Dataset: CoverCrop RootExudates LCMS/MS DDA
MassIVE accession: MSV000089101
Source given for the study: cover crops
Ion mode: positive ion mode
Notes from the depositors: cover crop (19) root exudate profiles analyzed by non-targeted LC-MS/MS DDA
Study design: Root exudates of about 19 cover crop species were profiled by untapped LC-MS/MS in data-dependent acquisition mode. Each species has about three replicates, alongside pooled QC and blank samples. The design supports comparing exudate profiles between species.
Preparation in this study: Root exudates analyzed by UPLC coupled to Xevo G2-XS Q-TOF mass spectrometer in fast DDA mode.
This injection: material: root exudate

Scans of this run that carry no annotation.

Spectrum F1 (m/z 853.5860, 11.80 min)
853.5860:1.000,837.7996:0.159,164.1148:0.048,771.9575:0.041,
135.0876:0.033,541.7857:0.031,443.0555:0.030,567.3770:0.029,
252.9773:0.027,254.9512:0.027,372.2097:0.027,413.1896:0.027,
608.7048:0.023,659.1912:0.023

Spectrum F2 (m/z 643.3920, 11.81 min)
643.4006:1.000,585.3694:0.168,601.3927:0.138,461.3597:0.086,
602.2952:0.077,477.0782:0.070,133.0937:0.066,572.3369:0.063,
191.1187:0.061,189.0496:0.054,539.3442:0.051,129.1050:0.049,
341.8103:0.047,597.0518:0.047

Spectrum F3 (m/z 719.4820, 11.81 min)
719.4922:1.000,292.2114:0.057,575.2238:0.050,503.0725:0.042,
617.1284:0.036,216.1661:0.033,697.3655:0.031,710.4582:0.030,
313.1994:0.028,286.0222:0.026,373.0593:0.025,685.4666:0.025,
687.5238:0.025,176.0257:0.024

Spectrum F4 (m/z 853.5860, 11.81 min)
853.5820:1.000,526.3754:0.102,475.1119:0.061,737.5369:0.061,
438.9638:0.042,271.1366:0.038,442.8887:0.038,643.7709:0.038,
650.3932:0.038,773.0092:0.038,438.8566:0.030,818.8325:0.030,
460.1809:0.029,494.3860:0.027

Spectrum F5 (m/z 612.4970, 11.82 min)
523.4722:1.000,524.4713:0.171,299.2578:0.077,524.4916:0.073,
327.2517:0.049,201.1795:0.042

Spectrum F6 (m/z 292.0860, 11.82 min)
277.0959:1.000,236.1464:0.451,249.1425:0.231,193.1249:0.208,
264.0894:0.200,263.0738:0.196,276.0884:0.177,235.1264:0.153,
261.1597:0.133,278.0902:0.102,278.1759:0.102,245.1071:0.098,
106.0692:0.094,208.1216:0.094

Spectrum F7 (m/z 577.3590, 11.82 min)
462.2940:1.000,445.3525:0.613,510.3346:0.463,345.1558:0.388,
531.3586:0.388,455.2479:0.375,289.1668:0.325,568.8925:0.325,
265.1790:0.313,326.8457:0.313,536.3107:0.287,310.3047:0.263,
438.9345:0.263,96.9224:0.250

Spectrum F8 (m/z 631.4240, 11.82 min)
405.7816:1.000,491.9695:0.738,615.3267:0.721,533.3939:0.689,
377.1109:0.672,188.0232:0.639,87.0418:0.541,403.1920:0.541,
546.2982:0.508,350.3058:0.443,615.3693:0.443,515.9722:0.410,
533.0627:0.410,533.3547:0.410

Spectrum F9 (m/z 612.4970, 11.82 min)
523.4771:1.000,524.4729:0.192,299.2592:0.159,370.3015:0.078,
83.0903:0.054,327.2505:0.048,388.3017:0.046

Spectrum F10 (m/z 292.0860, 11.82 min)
277.0870:1.000,277.1005:0.673,264.0920:0.630,235.1396:0.489,
263.0733:0.409,195.1171:0.382,237.0641:0.375,276.0818:0.358,
221.1254:0.328,223.1249:0.322,91.0577:0.308,278.0980:0.295,
178.0724:0.288,91.0521:0.270

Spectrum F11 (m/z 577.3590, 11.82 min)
539.3488:1.000,244.8829:0.948,490.8800:0.790,536.6386:0.649,
375.2554:0.561,299.0308:0.474,301.0774:0.474,138.0653:0.439,
471.2785:0.439,541.3583:0.439,306.1338:0.421,332.2568:0.421,
345.3097:0.403,417.3831:0.403

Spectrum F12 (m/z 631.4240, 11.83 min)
395.2553:1.000,447.3087:0.804,197.1272:0.661,150.1372:0.643,
312.9724:0.625,180.1148:0.500,423.3513:0.500,432.2017:0.446,
580.2331:0.446,505.0455:0.429,415.0218:0.393,209.1135:0.375,
277.1056:0.375,505.1177:0.375

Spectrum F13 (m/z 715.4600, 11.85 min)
715.4706:1.000,591.3993:0.031,575.4984:0.021,573.4889:0.020,
244.1687:0.020,454.3398:0.018,619.7012:0.018,428.2087:0.016,
613.3163:0.014,676.2349:0.014,589.9205:0.013,683.3859:0.012,
233.1739:0.011,496.0019:0.011

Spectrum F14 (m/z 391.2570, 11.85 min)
137.0614:1.000,351.2815:0.246,98.9819:0.114,351.2353:0.092,
98.9907:0.087,288.0970:0.075,138.0726:0.062,203.1819:0.062,
310.1754:0.059,112.9041:0.050,139.1189:0.050,349.2569:0.040

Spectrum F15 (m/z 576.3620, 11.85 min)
426.2766:1.000,345.1573:0.936,526.3423:0.936,536.3460:0.936,
390.3755:0.871,333.3788:0.839,151.1481:0.806,418.3389:0.774,
431.2231:0.774,552.2662:0.742,293.1511:0.709,523.4128:0.709,
74.1032:0.645,399.0681:0.645

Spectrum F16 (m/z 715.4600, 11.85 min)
158.1045:1.000,269.8824:0.590,429.1214:0.581,543.3408:0.286,
584.1310:0.286,688.3335:0.286,197.1132:0.277,601.2546:0.268,
576.2169:0.259,101.0600:0.250,629.5917:0.250,599.4805:0.232,
186.0831:0.223,334.1649:0.223

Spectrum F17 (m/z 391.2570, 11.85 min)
137.0571:1.000,98.9858:0.557,137.0636:0.363,81.0728:0.163,
275.1895:0.160,351.2394:0.142,341.2280:0.110,333.7309:0.077,
71.0810:0.074,215.0839:0.074,348.1490:0.074,159.0776:0.071,
302.1152:0.071,74.1013:0.068

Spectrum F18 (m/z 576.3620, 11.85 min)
451.2256:1.000,536.3317:0.929,417.3466:0.833,401.0854:0.786,
321.1674:0.714,410.2607:0.691,541.1630:0.667,133.0830:0.619,
323.7019:0.619,343.1976:0.619,486.2686:0.619,330.2019:0.596,
566.7275:0.596,172.0934:0.572

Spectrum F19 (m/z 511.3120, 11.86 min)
429.8500:1.000,471.3339:0.628,471.3632:0.605,460.3276:0.504,
385.1943:0.473,471.2840:0.418,133.0856:0.403,415.2684:0.256,
355.1432:0.225,279.1789:0.201,477.2380:0.201,398.0566:0.186,
475.4096:0.186,256.2615:0.178

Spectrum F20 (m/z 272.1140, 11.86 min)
230.1449:1.000,257.1203:0.834,149.0755:0.280,237.1284:0.246,
148.0799:0.231,148.0894:0.202,256.1170:0.197,257.1373:0.192,
232.1338:0.177,138.9648:0.162,193.0033:0.162,201.0964:0.148,
255.1356:0.148,188.1160:0.113

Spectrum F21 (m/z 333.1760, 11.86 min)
175.0668:1.000,161.0414:0.777,176.0698:0.579,293.1439:0.403,
316.2280:0.339,125.0525:0.262,161.0509:0.258,173.1414:0.247,
91.0598:0.233,147.0345:0.198,283.2504:0.191,166.1095:0.177,
148.1051:0.170,137.1260:0.141

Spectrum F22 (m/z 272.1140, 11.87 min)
257.1229:1.000,185.9639:0.509,230.1393:0.406,149.0813:0.391,
190.1203:0.288,202.1404:0.273,173.1301:0.251,216.0891:0.199,
121.0982:0.192,172.0891:0.185,163.1444:0.177,145.1039:0.148,
258.1083:0.148,231.1314:0.133

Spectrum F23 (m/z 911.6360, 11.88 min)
911.6348:1.000,717.3088:0.025,866.2547:0.023,771.2227:0.021,
403.7728:0.020,685.6661:0.018,883.9952:0.017,76.9574:0.017,
712.4734:0.017,628.2582:0.016,744.1086:0.016,725.3958:0.014,
340.8154:0.013,802.2155:0.012

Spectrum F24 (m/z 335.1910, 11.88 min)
277.1749:1.000,264.1884:0.966,107.0875:0.763,254.2021:0.729,
211.1263:0.542,291.1256:0.508,85.0457:0.475,105.0758:0.441,
125.0932:0.441,254.1356:0.407,289.1942:0.373,294.0756:0.373,
149.0349:0.356,277.1895:0.356

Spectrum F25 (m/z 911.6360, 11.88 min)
911.6304:1.000,868.4462:0.027,224.1315:0.025,367.1925:0.020,
903.8698:0.020,643.3174:0.019,465.7476:0.018,683.9357:0.018,
865.3766:0.018,876.5876:0.018,683.8568:0.017,381.1750:0.017,
895.5451:0.017,576.0969:0.016

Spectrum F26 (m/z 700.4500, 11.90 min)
700.4595:1.000,698.0654:0.083,166.0959:0.080,383.2366:0.062,
680.7757:0.054,264.1929:0.047,273.1428:0.044,329.2121:0.044,
411.2158:0.044,348.9741:0.038,435.1734:0.038,484.1116:0.036,
691.3852:0.036,421.2503:0.034

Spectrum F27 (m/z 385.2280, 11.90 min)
189.0868:1.000,326.9654:1.000,385.2223:0.866,283.1574:0.683,
316.3267:0.666,187.1550:0.650,185.0805:0.633,201.0771:0.617,
119.0833:0.500,189.1638:0.466,297.1645:0.450,164.0626:0.433,
179.0663:0.433,327.1964:0.433

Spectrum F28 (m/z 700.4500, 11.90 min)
700.4444:1.000,330.3039:0.256,258.1249:0.197,175.1343:0.142,
663.2534:0.126,135.0804:0.113,369.2327:0.113,85.1050:0.109,
90.0680:0.109,441.2608:0.105,233.8205:0.101,257.2598:0.101,
539.1390:0.101,614.3845:0.101

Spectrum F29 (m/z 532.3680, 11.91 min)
532.3701:1.000,409.6853:0.853,427.1038:0.818,390.3890:0.783,
319.1828:0.765,269.1337:0.747,101.0964:0.534,359.2292:0.534,
497.3374:0.498,108.0862:0.480,312.7784:0.480,341.2039:0.462,
453.2838:0.462,157.1263:0.445

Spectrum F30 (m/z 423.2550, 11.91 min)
134.9877:1.000,383.2386:0.938,247.1755:0.469,383.1937:0.469,
383.2596:0.469,405.3146:0.438,133.1091:0.422,254.1768:0.422,
341.3262:0.422,378.2340:0.406,105.0667:0.391,163.1499:0.391,
106.0735:0.375,205.1680:0.375

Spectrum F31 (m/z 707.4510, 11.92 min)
707.4421:1.000,565.0546:0.109,505.3628:0.094,678.4268:0.092,
337.1931:0.065,356.0739:0.065,565.1943:0.063,565.1254:0.060,
278.2509:0.056,395.3343:0.054,587.3696:0.054,607.3989:0.044,
538.3124:0.038,664.5550:0.038

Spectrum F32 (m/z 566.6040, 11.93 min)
443.8101:1.000,523.3988:0.700,299.3706:0.614,109.1018:0.457,
494.0183:0.371,443.2108:0.343,314.3037:0.329,425.2821:0.314,
338.1560:0.300,442.8139:0.286,509.3653:0.286,526.3608:0.286,
308.8766:0.271,479.3638:0.271

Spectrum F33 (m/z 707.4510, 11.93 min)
707.4504:1.000,592.3875:0.080,283.0780:0.056,401.2227:0.054,
523.2255:0.053,395.8441:0.047,694.0877:0.040,454.1910:0.039,
225.0728:0.036,436.8066:0.034,588.3921:0.034,685.4387:0.031,
380.2775:0.030,659.2085:0.030

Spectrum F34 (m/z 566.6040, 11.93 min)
399.2185:1.000,566.5973:0.760,367.1858:0.672,327.2151:0.641,
289.0846:0.547,294.1559:0.516,401.1925:0.469,443.8194:0.453,
126.0929:0.391,455.2504:0.391,265.0796:0.375,516.3138:0.375,
331.2229:0.359,411.1687:0.359

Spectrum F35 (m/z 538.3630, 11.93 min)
397.3724:1.000,397.3596:0.837,131.9593:0.509,503.3562:0.490,
348.0727:0.471,380.2456:0.422,147.0119:0.365,439.8133:0.336,
121.1031:0.326,476.3865:0.326,370.2484:0.317,497.3156:0.306,
333.8491:0.288,359.3117:0.278

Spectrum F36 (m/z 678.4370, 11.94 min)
437.2209:1.000,591.3409:0.809,367.2198:0.573,657.8753:0.471,
367.1810:0.441,498.9980:0.412,365.0713:0.397,309.2844:0.382,
648.9348:0.382,88.0528:0.353,547.8026:0.353,612.9204:0.338,
211.1164:0.309,539.2903:0.309

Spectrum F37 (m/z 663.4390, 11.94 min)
663.4445:1.000,617.4222:0.033,196.1395:0.025,203.1534:0.024,
619.4274:0.024,437.2176:0.023,620.2471:0.021,279.2671:0.020,
564.5070:0.020,334.8918:0.020,538.9134:0.020,607.3580:0.020,
446.3586:0.016,81.0288:0.016

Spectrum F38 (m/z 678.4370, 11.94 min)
98.9869:1.000,382.3170:0.736,623.7715:0.717,500.3779:0.698,
195.0660:0.660,405.2909:0.660,533.3410:0.642,565.3386:0.642,
587.0593:0.642,626.5414:0.604,281.2513:0.585,98.0210:0.566,
566.3442:0.566,297.1894:0.472

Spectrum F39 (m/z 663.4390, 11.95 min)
663.4339:1.000,641.0623:0.053,177.2178:0.035,620.2505:0.035,
375.2175:0.031,567.1417:0.031,578.2194:0.031,421.2115:0.026,
533.8083:0.024,367.2168:0.023,385.3109:0.023,315.1210:0.022,
445.8894:0.022,292.2531:0.021

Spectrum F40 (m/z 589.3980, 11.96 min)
589.4056:1.000,421.3864:0.443,397.2140:0.426,251.1616:0.410,
219.0251:0.311,195.1197:0.254,440.3083:0.254,496.2764:0.246,
183.0798:0.238,505.2845:0.213,516.8451:0.213,548.3336:0.213,
143.1101:0.205,132.9919:0.197

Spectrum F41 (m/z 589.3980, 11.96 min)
524.3258:1.000,571.3293:0.910,571.4935:0.819,133.0837:0.673,
353.1540:0.637,418.8786:0.527,491.3383:0.527,573.3915:0.527,
412.1914:0.491,512.2755:0.491,581.3339:0.418,554.2914:0.400,
355.0609:0.382,505.3261:0.382

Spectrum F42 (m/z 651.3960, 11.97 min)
651.3932:1.000,309.2746:0.191,123.9462:0.187,638.9092:0.140,
282.2642:0.094,387.2411:0.094,365.7902:0.090,505.3508:0.090,
395.3375:0.086,482.2254:0.086,589.4338:0.086,611.2197:0.086,
219.0627:0.082,568.3506:0.082

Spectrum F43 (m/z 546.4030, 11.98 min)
546.3962:1.000,352.7265:0.489,529.4419:0.482,299.0836:0.409,
192.1447:0.350,220.1096:0.343,506.2813:0.343,311.2244:0.277,
193.0891:0.190,475.3002:0.190,82.9470:0.182,464.2078:0.175,
517.8398:0.175,267.0869:0.168

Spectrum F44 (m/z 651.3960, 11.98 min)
642.3746:1.000,619.4135:0.891,323.2490:0.800,413.2700:0.654,
250.2296:0.618,101.0620:0.509,147.0797:0.509,425.1466:0.509,
611.3315:0.509,381.3173:0.473,483.3870:0.473,566.3002:0.455,
389.2487:0.436,519.2508:0.436

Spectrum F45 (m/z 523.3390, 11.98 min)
483.3451:1.000,381.2629:0.695,363.2543:0.457,353.2361:0.420,
483.3604:0.327,335.2177:0.250,382.2712:0.208,364.2581:0.193,
353.2216:0.169,367.2519:0.137,335.2332:0.098,325.1934:0.093,
314.7037:0.080,484.3577:0.079

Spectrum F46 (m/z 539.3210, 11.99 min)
89.0613:1.000,133.0875:0.919,327.2035:0.836,136.0850:0.738,
423.2113:0.607,138.0967:0.541,138.9145:0.508,249.1495:0.508,
463.4395:0.508,96.9205:0.459,353.3307:0.443,169.0302:0.410,
346.9977:0.410,165.0713:0.394

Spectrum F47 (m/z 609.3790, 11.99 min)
467.2936:1.000,283.2595:0.776,381.1743:0.594,496.2454:0.594,
504.8651:0.509,260.9881:0.485,199.1466:0.473,526.1758:0.436,
253.8278:0.412,280.1188:0.400,390.8183:0.400,391.1818:0.352,
271.2060:0.339,509.4534:0.339

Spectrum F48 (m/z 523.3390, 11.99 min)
483.3463:1.000,353.2294:0.389,381.2713:0.223,382.2674:0.137,
335.2233:0.137,364.2707:0.108,256.7819:0.106,491.2751:0.085,
363.2513:0.083,211.1301:0.082,381.2609:0.072,267.2151:0.054,
465.3526:0.041

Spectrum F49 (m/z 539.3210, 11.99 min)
481.1152:1.000,516.3324:0.883,521.4544:0.837,96.0899:0.791,
135.1088:0.721,452.3516:0.651,357.1043:0.605,505.8239:0.605,
521.3163:0.605,251.1238:0.581,256.2701:0.581,366.3827:0.558,
461.1325:0.535,464.2719:0.535

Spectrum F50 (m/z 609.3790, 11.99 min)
295.2054:1.000,101.0621:0.611,468.3026:0.611,221.0911:0.522,
511.4032:0.489,283.2592:0.478,297.1808:0.456,397.9768:0.422,
562.3863:0.389,459.3029:0.378,255.2850:0.367,331.1708:0.367,
469.3758:0.367,587.3750:0.367

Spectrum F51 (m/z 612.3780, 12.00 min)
101.0640:1.000,576.5336:0.776,444.6843:0.755,532.4032:0.673,
403.2540:0.612,297.1901:0.531,156.0960:0.510,329.2879:0.510,
202.1593:0.490,527.2523:0.469,140.0699:0.449,313.1750:0.449,
367.2004:0.449,266.0681:0.408

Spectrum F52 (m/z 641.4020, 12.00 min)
420.2927:1.000,217.1275:0.476,199.1597:0.381,367.2080:0.333,
255.2222:0.322,439.3047:0.322,605.3978:0.322,450.0345:0.309,
500.0831:0.298,117.0902:0.286,301.1937:0.286,423.2652:0.262,
513.3469:0.262,607.3884:0.262

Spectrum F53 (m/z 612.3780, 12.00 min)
583.3956:1.000,169.1987:0.513,117.0921:0.475,571.2047:0.463,
230.1587:0.450,186.1314:0.400,200.9453:0.400,489.2730:0.375,
141.0662:0.338,371.2338:0.325,249.1667:0.313,598.3611:0.313,
349.2129:0.300,464.7039:0.288

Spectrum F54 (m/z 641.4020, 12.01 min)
641.4114:1.000,140.9613:0.049,407.3526:0.046,600.3334:0.046,
225.8820:0.045,448.2204:0.045,352.2139:0.041,592.3319:0.039,
255.1019:0.032,624.2280:0.032,513.2873:0.030,557.2391:0.028,
166.1575:0.027,169.1997:0.027

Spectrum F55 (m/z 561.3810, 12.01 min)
115.0764:1.000,303.2319:0.721,175.1345:0.569,224.1208:0.557,
544.4761:0.531,59.0544:0.430,367.1925:0.418,519.1147:0.418,
339.0573:0.367,302.1352:0.354,460.9824:0.354,117.0883:0.342,
369.1857:0.291,160.1983:0.266

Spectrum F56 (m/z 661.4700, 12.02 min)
117.0556:1.000,644.6088:0.879,513.5916:0.771,427.1501:0.595,
498.2801:0.595,483.2494:0.487,351.1708:0.405,511.3123:0.365,
233.1621:0.351,302.1559:0.351,436.1443:0.338,604.3649:0.338,
587.7051:0.311,367.1925:0.297

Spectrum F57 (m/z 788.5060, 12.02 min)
788.5153:1.000,173.1600:0.466,115.1161:0.139,766.9836:0.132,
771.5980:0.117,606.4698:0.076,659.4330:0.074,299.8233:0.063,
684.9969:0.061,260.8200:0.058,142.0693:0.056,267.8346:0.056,
663.4731:0.056,448.2748:0.054

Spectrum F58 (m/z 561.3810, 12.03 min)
561.3784:1.000,339.2934:0.468,439.8107:0.414,359.2179:0.332,
386.2767:0.258,318.2787:0.210,521.3351:0.183,516.4037:0.170,
117.0924:0.163,481.3392:0.163,177.1160:0.156,421.2498:0.149,
521.2366:0.149,191.1363:0.142

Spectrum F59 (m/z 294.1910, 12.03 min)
294.1942:1.000,133.0662:0.612,267.0807:0.397,223.1375:0.382,
196.1119:0.364,91.0539:0.331,69.0638:0.281,276.0858:0.281,
195.1137:0.256,223.1458:0.248,79.0610:0.231,247.0621:0.231,
221.0497:0.223,175.0437:0.215

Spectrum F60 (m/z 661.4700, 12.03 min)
87.0483:1.000,356.1119:0.755,384.2935:0.737,548.0161:0.684,
458.2972:0.649,656.0711:0.649,107.9693:0.579,225.1880:0.544,
233.0130:0.544,456.1995:0.491,293.2158:0.474,397.9362:0.474,
644.4209:0.474,545.6380:0.439
